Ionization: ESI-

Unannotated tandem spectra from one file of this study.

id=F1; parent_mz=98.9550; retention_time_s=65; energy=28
m/e | Int.
:-: | :-:
96.959 | 999
98.955 | 69
79.956 | 49
72.992 | 29

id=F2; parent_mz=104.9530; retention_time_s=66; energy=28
m/e | Int.
:-: | :-:
59.013 | 999
72.992 | 740
75.008 | 262

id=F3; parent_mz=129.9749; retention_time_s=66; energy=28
m/e | Int.
:-: | :-:
85.029 | 999
86.032 | 58

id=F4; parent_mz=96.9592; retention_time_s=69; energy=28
m/e | Int.
:-: | :-:
96.959 | 999
79.956 | 34
68.013 | 11

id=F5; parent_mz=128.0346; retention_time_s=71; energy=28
m/e | Int.
:-: | :-:
85.029 | 999
86.032 | 30

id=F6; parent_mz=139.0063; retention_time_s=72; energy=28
m/e | Int.
:-: | :-:
96.959 | 999
139.006 | 470
80.916 | 265

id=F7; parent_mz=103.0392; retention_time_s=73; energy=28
m/e | Int.
:-: | :-:
59.013 | 999
103.039 | 221
57.034 | 167
72.992 | 70
61.987 | 48
101.023 | 43

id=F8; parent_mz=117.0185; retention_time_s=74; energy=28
m/e | Int.
:-: | :-:
73.029 | 999
117.018 | 231
99.008 | 94
71.013 | 89
72.992 | 53
74.032 | 38

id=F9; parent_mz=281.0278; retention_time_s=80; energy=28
m/e | Int.
:-: | :-:
129.018 | 999
85.029 | 332
281.028 | 72
130.022 | 42
151.001 | 25

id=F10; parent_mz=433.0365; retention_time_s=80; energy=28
m/e | Int.
:-: | :-:
129.018 | 999
281.028 | 355
85.029 | 188
303.010 | 75
130.022 | 61
282.031 | 39
151.001 | 29

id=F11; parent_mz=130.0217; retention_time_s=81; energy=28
m/e | Int.
:-: | :-:
85.028 | 999
86.032 | 55

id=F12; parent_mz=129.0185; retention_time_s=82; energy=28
m/e | Int.
:-: | :-:
85.029 | 999
129.018 | 121

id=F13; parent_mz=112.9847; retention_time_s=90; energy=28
m/e | Int.
:-: | :-:
96.008 | 999
68.995 | 548
69.034 | 403
110.975 | 287
68.013 | 264
72.992 | 252
111.008 | 202

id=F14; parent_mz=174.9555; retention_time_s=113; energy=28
m/e | Int.
:-: | :-:
146.960 | 999
157.014 | 758
172.991 | 516
85.029 | 256
87.044 | 190
69.034 | 156
118.965 | 147
173.023 | 131
113.024 | 125
174.955 | 96
131.034 | 93

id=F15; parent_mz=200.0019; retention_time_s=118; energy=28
m/e | Int.
:-: | :-:
113.035 | 999
200.002 | 756
172.007 | 406
110.969 | 350
88.987 | 231
136.076 | 124
126.055 | 66
114.038 | 50
98.024 | 49
66.034 | 49

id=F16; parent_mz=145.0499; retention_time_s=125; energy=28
m/e | Int.
:-: | :-:
101.060 | 999

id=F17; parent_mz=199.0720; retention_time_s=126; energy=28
m/e | Int.
:-: | :-:
113.035 | 999
136.076 | 93
110.969 | 53
199.073 | 45
114.038 | 38
88.987 | 34
162.935 | 31

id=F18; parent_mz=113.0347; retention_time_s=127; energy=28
m/e | Int.
:-: | :-:
96.008 | 999
68.995 | 962
68.013 | 482
111.008 | 436
113.035 | 331

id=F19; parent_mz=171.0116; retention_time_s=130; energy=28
m/e | Int.
:-: | :-:
171.011 | 999
124.076 | 584
82.995 | 240
142.087 | 127
126.985 | 124
128.107 | 110
85.029 | 92
127.076 | 69
128.034 | 68
100.039 | 68
98.024 | 64
116.071 | 64
99.925 | 63
72.992 | 58
59.013 | 56

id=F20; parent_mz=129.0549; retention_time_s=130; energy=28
m/e | Int.
:-: | :-:
85.029 | 999
86.032 | 59
129.055 | 42

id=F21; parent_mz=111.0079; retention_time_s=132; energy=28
m/e | Int.
:-: | :-:
67.029 | 999
111.008 | 767
68.013 | 714
109.040 | 533
82.029 | 332
68.995 | 321
67.018 | 253

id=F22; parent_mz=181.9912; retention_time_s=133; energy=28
m/e | Int.
:-: | :-:
181.991 | 999
180.061 | 854
124.051 | 742
137.024 | 490
93.034 | 390
112.985 | 303
96.959 | 303
137.060 | 163
138.055 | 152
68.995 | 91
165.038 | 80
112.039 | 67
59.013 | 57

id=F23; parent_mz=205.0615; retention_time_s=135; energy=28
m/e | Int.
:-: | :-:
205.061 | 999
177.066 | 350
159.056 | 308

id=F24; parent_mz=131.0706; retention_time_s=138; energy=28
m/e | Int.
:-: | :-:
85.029 | 999
59.013 | 494
103.003 | 379

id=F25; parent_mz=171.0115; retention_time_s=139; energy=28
m/e | Int.
:-: | :-:
171.011 | 999
124.076 | 387
128.107 | 135
116.071 | 104
142.087 | 81
85.028 | 67
72.045 | 48
107.049 | 44
127.076 | 40
100.039 | 37
98.024 | 36
79.956 | 34
86.024 | 32
93.034 | 30

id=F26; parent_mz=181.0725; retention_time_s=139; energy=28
m/e | Int.
:-: | :-:
124.051 | 999
137.024 | 945
181.072 | 905
96.959 | 644
93.034 | 639
137.060 | 432
112.985 | 429
179.057 | 303
121.029 | 254
58.029 | 222
138.055 | 221

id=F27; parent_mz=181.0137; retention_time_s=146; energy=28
m/e | Int.
:-: | :-:
179.057 | 999
164.033 | 122
124.051 | 77
137.024 | 57
122.035 | 45
93.034 | 43
96.959 | 21

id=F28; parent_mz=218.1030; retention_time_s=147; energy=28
m/e | Int.
:-: | :-:
218.082 | 999
217.109 | 933
216.961 | 547

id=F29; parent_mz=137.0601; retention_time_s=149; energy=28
m/e | Int.
:-: | :-:
123.032 | 999
93.034 | 375
137.060 | 341
95.049 | 204
121.052 | 118
135.045 | 85

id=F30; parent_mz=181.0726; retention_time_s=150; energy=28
m/e | Int.
:-: | :-:
137.024 | 999
124.051 | 799
93.034 | 719
181.073 | 594
137.060 | 577
96.959 | 423
138.055 | 394
179.057 | 269
112.985 | 262
95.049 | 109
68.995 | 88
138.027 | 75
109.040 | 58
123.032 | 52

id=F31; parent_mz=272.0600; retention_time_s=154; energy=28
m/e | Int.
:-: | :-:
272.060 | 999
79.956 | 285
208.097 | 76
165.091 | 52
80.964 | 35
88.987 | 21

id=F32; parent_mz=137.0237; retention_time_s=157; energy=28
m/e | Int.
:-: | :-:
137.024 | 999
123.032 | 672
93.034 | 133
121.052 | 117
135.045 | 70

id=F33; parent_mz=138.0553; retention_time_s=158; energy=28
m/e | Int.
:-: | :-:
138.055 | 999
123.032 | 773
124.035 | 62

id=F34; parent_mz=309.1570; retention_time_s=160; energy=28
m/e | Int.
:-: | :-:
113.035 | 999
309.157 | 481
114.038 | 53

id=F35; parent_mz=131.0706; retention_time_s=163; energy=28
m/e | Int.
:-: | :-:
131.070 | 999
85.029 | 610
59.013 | 273

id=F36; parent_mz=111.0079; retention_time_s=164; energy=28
m/e | Int.
:-: | :-:
111.008 | 999
67.029 | 536
67.018 | 307
68.013 | 281
109.029 | 280
109.040 | 223
82.029 | 142
68.995 | 119

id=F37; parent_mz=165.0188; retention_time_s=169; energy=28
m/e | Int.
:-: | :-:
121.029 | 999
96.959 | 137
165.019 | 118
152.011 | 97
120.056 | 70
122.060 | 70
121.051 | 64
137.035 | 64
122.033 | 56
82.040 | 53
163.040 | 51
123.044 | 48
119.049 | 47
136.051 | 47

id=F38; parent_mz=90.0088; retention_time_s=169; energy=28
m/e | Int.
:-: | :-:
60.992 | 999
90.009 | 457
88.003 | 82
65.014 | 52

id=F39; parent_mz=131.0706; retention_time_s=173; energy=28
m/e | Int.
:-: | :-:
131.070 | 999
85.028 | 336
85.065 | 232
89.014 | 153

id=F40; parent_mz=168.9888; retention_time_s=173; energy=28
m/e | Int.
:-: | :-:
168.989 | 999
124.076 | 234
167.038 | 128
96.959 | 98

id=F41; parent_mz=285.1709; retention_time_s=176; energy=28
m/e | Int.
:-: | :-:
285.171 | 999

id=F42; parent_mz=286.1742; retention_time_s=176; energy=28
m/e | Int.
:-: | :-:
286.174 | 999
113.096 | 75
101.060 | 68
157.123 | 51
267.160 | 48

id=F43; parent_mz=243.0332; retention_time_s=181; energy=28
m/e | Int.
:-: | :-:
243.033 | 999
156.996 | 611
200.986 | 356
157.999 | 41
93.034 | 41
100.040 | 29
201.989 | 29
88.987 | 25

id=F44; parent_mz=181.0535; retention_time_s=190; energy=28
m/e | Int.
:-: | :-:
96.959 | 999
181.053 | 870
138.091 | 61
112.985 | 47
98.955 | 26

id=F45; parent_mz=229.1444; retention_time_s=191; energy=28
m/e | Int.
:-: | :-:
229.144 | 999
59.013 | 335
227.128 | 251
214.074 | 71

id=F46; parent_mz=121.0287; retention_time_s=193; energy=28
m/e | Int.
:-: | :-:
121.029 | 999
79.029 | 52
82.016 | 30
119.024 | 30

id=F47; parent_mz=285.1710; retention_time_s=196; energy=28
m/e | Int.
:-: | :-:
285.171 | 999
285.087 | 18

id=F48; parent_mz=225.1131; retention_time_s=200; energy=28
m/e | Int.
:-: | :-:
183.113 | 999
59.013 | 812
58.029 | 294
124.076 | 207
100.039 | 190
225.113 | 188
196.007 | 175
116.050 | 106
165.103 | 96
184.117 | 94
144.045 | 78
180.065 | 46

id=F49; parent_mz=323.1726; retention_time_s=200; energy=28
m/e | Int.
:-: | :-:
113.035 | 999
323.173 | 399
136.076 | 129
261.161 | 46
196.061 | 34
114.038 | 34
154.087 | 32

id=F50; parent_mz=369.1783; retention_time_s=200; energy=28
m/e | Int.
:-: | :-:
113.035 | 999
323.173 | 947
367.150 | 314
136.076 | 291
324.176 | 166
261.161 | 132

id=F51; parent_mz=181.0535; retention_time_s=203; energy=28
m/e | Int.
:-: | :-:
96.959 | 999
181.053 | 837
112.985 | 34
98.955 | 24
58.029 | 23

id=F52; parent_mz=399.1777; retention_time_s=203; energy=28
m/e | Int.
:-: | :-:
335.161 | 999
198.076 | 295
61.987 | 240
124.039 | 186
112.039 | 170
154.087 | 146
336.164 | 142
124.076 | 133
210.077 | 130

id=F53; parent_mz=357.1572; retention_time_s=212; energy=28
m/e | Int.
:-: | :-:
113.035 | 999
357.157 | 382
114.038 | 37

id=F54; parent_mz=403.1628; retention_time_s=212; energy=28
m/e | Int.
:-: | :-:
113.035 | 999
357.157 | 739
61.987 | 257

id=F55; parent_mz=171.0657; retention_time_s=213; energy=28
m/e | Int.
:-: | :-:
127.076 | 999
171.066 | 225
128.079 | 68

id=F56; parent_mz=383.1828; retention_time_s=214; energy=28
m/e | Int.
:-: | :-:
154.087 | 999
108.045 | 237
319.166 | 176
337.177 | 132
180.066 | 99
305.151 | 86
155.090 | 71
73.029 | 67
287.141 | 62
182.081 | 57

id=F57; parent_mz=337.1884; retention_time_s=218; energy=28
m/e | Int.
:-: | :-:
127.050 | 999
337.188 | 600
180.066 | 224
113.035 | 120
305.151 | 82
154.087 | 72
319.166 | 57
108.045 | 57
180.035 | 53
124.040 | 51
124.076 | 50
128.054 | 50
126.055 | 38
335.156 | 38
141.066 | 36
212.092 | 36
138.091 | 35
287.141 | 34
73.029 | 34
209.129 | 33
245.129 | 33
85.029 | 32

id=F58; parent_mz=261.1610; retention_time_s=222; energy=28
m/e | Int.
:-: | :-:
136.076 | 999
261.160 | 256
218.986 | 151
259.145 | 102
137.079 | 90
216.139 | 67
137.060 | 63
174.092 | 50
218.155 | 46
128.071 | 37
150.055 | 33
188.107 | 31
122.060 | 26
148.076 | 25
201.067 | 25
217.143 | 24
187.097 | 22
116.996 | 22

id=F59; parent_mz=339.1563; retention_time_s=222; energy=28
m/e | Int.
:-: | :-:
180.034 | 999
127.039 | 304
209.129 | 296
85.029 | 282
124.076 | 226
261.161 | 192
337.177 | 186
180.066 | 138
257.166 | 136
136.076 | 135
319.166 | 131
162.055 | 127
155.034 | 115
206.014 | 114
111.044 | 108
194.082 | 104
166.123 | 97
150.092 | 95
210.113 | 94
275.176 | 93
263.141 | 91
127.050 | 87

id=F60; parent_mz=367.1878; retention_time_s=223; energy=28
m/e | Int.
:-: | :-:
259.145 | 999
127.039 | 667
291.171 | 619
239.140 | 488
113.035 | 461
124.076 | 409
216.139 | 336
319.166 | 252
335.158 | 242
166.086 | 206
293.150 | 203
365.200 | 178
261.125 | 172
207.114 | 167
